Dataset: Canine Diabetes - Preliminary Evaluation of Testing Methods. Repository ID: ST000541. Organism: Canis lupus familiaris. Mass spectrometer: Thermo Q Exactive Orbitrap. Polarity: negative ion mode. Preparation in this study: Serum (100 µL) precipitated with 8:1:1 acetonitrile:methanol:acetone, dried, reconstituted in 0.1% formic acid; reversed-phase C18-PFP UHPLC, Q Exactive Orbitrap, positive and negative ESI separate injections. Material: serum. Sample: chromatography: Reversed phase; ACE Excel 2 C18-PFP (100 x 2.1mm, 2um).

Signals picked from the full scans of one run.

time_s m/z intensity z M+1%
726 236.1416 8.2e4 1 19
726 177.0920 8.3e4 1 12
727 361.1632 4.0e5 1 21
727 236.1055 1.4e5 1 16
727 329.1523 1.4e5 1 24
727 221.1543 1.3e5 1 14
727 273.2070 8.0e4 1 22
727 395.2437 8.7e4 1 25
730 239.1652 1.5e5 1 18
730 377.1580 7.5e4 1 22
731 207.1389 2.9e5 1 15
732 243.1964 7.9e4 1 17
733 307.1914 1.2e5 1 23
733 136.8947 1.2e5 - -
735 104.9537 1.9e5 - -
739 343.2124 7.7e4 1 18
740 435.2962 3.3e5 1 25
740 425.2677 1.1e5 1 22
742 146.9660 1.6e5 - -
743 129.9758 2.4e5 - -
743 512.2991 1.1e5 1 31
745 378.2412 3.9e5 1 19
745 309.1707 2.3e5 1 20
745 277.1806 9.4e4 1 24
749 271.1914 1.2e5 1 20
749 498.2627 1.2e5 1 27
749 588.3291 9.1e4 1 35
751 309.1706 4.2e5 1 18
751 315.2539 7.7e4 1 16
752 283.1912 1.1e5 1 20
752 785.4737 2.7e5 1 46
752 437.2403 1.4e5 1 31
752 260.9161 1.3e5 - -
753 488.2378 1.1e5 1 27
754 191.1077 5.4e5 1 13
754 92.0250 2.3e5 - -
756 146.9659 1.3e5 - -
756 307.1162 1.0e5 1 20
757 89.0240 1.8e5 - -
757 435.2500 1.6e5 1 27
757 498.2628 1.4e5 1 28
759 538.3149 2.7e5 1 29
759 300.0669 9.0e4 1 24
760 286.0513 8.6e4 1 15
760 654.3024 1.8e5 1 31
761 576.2862 1.1e5 1 37
762 265.1476 8.0e4 - -
762 315.2538 4.0e5 1 20
763 556.3253 1.6e5 1 29
763 450.2624 9.4e4 1 24
763 562.3148 3.2e5 1 29
763 368.9762 2.4e5 - -
764 239.1288 1.4e5 1 14
764 90.9332 8.3e4 - -
764 412.9662 5.0e5 - -
766 361.1630 5.8e5 1 20
766 329.1522 1.3e5 1 19
766 393.1007 1.7e5 1 35
767 101.0242 8.3e4 - -
767 112.9986 1.6e5 - -
768 313.0783 3.4e5 1 25
768 92.0250 2.1e5 - -
768 606.3021 1.7e5 1 28
768 528.2852 1.3e5 1 30
769 619.2887 9.5e4 - -
770 347.1837 4.5e5 1 19
770 285.2069 1.2e5 1 21
770 379.1211 9.0e4 1 36
770 325.2018 8.9e4 1 19
773 526.3154 1.5e5 1 28
773 138.8905 7.4e4 - -
773 476.2781 4.4e5 1 27
773 174.8870 7.4e4 - -
774 249.1494 8.7e4 1 16
775 279.1963 2.2e5 1 21
775 194.9057 1.0e5 - -
775 568.2654 1.4e5 1 27
776 544.2679 1.8e5 - -
776 249.1131 1.5e5 1 15
777 263.1651 1.3e5 1 21
777 285.2070 3.3e5 1 20
777 383.2414 2.9e5 1 21
777 351.2306 1.6e5 1 19
778 834.5867 8.3e4 1 43
778 632.3180 3.9e5 1 32
778 636.2608 2.0e5 1 40
779 554.3020 3.0e5 1 29
779 660.2611 2.8e5 1 42
779 578.3020 4.8e5 1 29
779 295.1550 3.2e5 1 20
779 309.2069 1.3e5 1 23
780 656.3182 6.2e5 1 35
780 724.3061 8.1e4 1 36
780 528.3074 8.0e4 1 52
780 680.3177 9.4e4 1 35
780 119.9075 4.6e5 - -
781 165.8944 2.2e5 - -
781 121.9047 1.5e5 - -
782 118.9237 1.1e5 - -
782 135.8948 1.3e5 - -
782 544.2659 1.4e5 1 29
783 160.9354 3.1e5 - -
783 568.2654 2.7e5 1 33
783 600.2033 1.4e5 1 40
783 146.9660 8.3e4 - -
783 592.2657 9.4e4 1 37
783 112.9987 1.6e5 - -
783 96.9693 1.2e5 - -
783 136.8915 3.1e5 - -
784 216.8535 1.1e5 - -
784 119.9470 8.3e4 - -
784 853.5794 1.1e5 - -
784 803.5639 1.0e5 1 48
784 184.9158 2.5e5 - -
784 333.2071 1.4e5 1 22
784 850.5605 1.2e5 - -
784 153.8685 1.4e5 - -
785 218.8535 7.4e4 - -
785 155.8657 1.0e5 - -
785 164.8972 7.7e4 - -
785 255.1601 7.4e4 1 18
785 163.8974 6.3e5 - -
786 680.3178 1.3e5 1 37
786 602.3019 1.2e5 1 33
786 266.1511 9.6e4 - -
786 313.2383 8.2e4 1 10
786 174.9260 1.4e5 1 15
786 101.9410 8.4e4 - -
786 736.2613 8.3e4 1 38
787 660.2612 4.7e5 1 46
787 657.3212 2.5e5 1 28
787 578.3021 6.2e5 1 33
787 528.3047 2.4e5 - -
787 196.0250 1.3e5 1 11
787 123.9021 1.0e5 - -
787 203.9394 7.8e4 - -
788 504.3043 3.1e5 1 23
788 526.2935 5.5e5 1 31
788 361.1633 9.2e4 1 26
788 529.3075 8.1e4 - -
788 636.2608 5.6e5 1 34
788 179.0561 2.0e5 - -
788 130.9362 1.0e5 - -
788 712.2620 8.5e4 - -
789 265.1477 6.5e5 - -
789 279.1964 4.3e5 1 19
790 475.3066 1.7e5 1 33
790 429.3006 9.2e4 1 29
790 165.8944 2.1e5 - -
790 298.1561 1.1e5 - -
791 163.8974 5.8e5 - -
791 121.9047 1.5e5 - -
791 297.1528 5.7e5 - -
791 119.9075 4.5e5 - -
791 224.0927 2.9e5 1 11
791 164.9272 8.3e4 - -
791 295.2276 3.2e5 1 20
791 266.1032 9.3e4 - -
792 242.9432 1.1e5 - -
792 155.8657 9.0e4 - -
792 153.8685 1.5e5 - -
793 99.9254 2.4e5 - -
793 102.9566 3.2e5 - -
793 180.9730 2.3e5 - -
793 682.3336 1.0e5 1 36
793 118.9268 3.7e5 - -
794 90.9332 8.2e4 - -
794 277.1807 2.8e5 1 18
794 104.9536 1.2e5 - -
795 248.9603 1.2e5 - -
795 319.2276 1.2e5 1 24
795 452.2783 3.8e5 1 23
796 96.9693 1.3e5 - -
796 476.2780 9.7e4 1 24
796 313.2384 1.1e5 1 21
796 119.9470 8.4e4 - -
796 146.9660 8.1e4 - -
797 96.9693 1.2e5 - -
798 100.9607 1.7e5 - -
798 96.9693 1.2e5 - -
798 174.8870 1.1e5 - -
799 260.9161 1.3e5 - -
799 129.9758 1.7e5 - -
799 112.9986 1.4e5 - -
800 682.3337 3.2e5 1 36
800 686.2766 2.3e5 1 48
800 604.3174 2.3e5 1 36
801 99.9254 2.2e5 - -
801 300.0669 1.1e5 1 25
802 480.3053 8.2e4 1 28
802 608.3180 5.0e5 1 35
802 612.2610 4.1e5 1 41
802 530.3018 3.8e5 1 26
802 502.2939 1.8e5 - -
802 688.2614 7.8e4 1 37
802 676.3063 7.6e4 1 28
803 112.9987 1.2e5 - -
803 118.9268 4.4e5 - -
804 311.2227 5.9e5 1 21
804 829.5759 8.0e4 - -
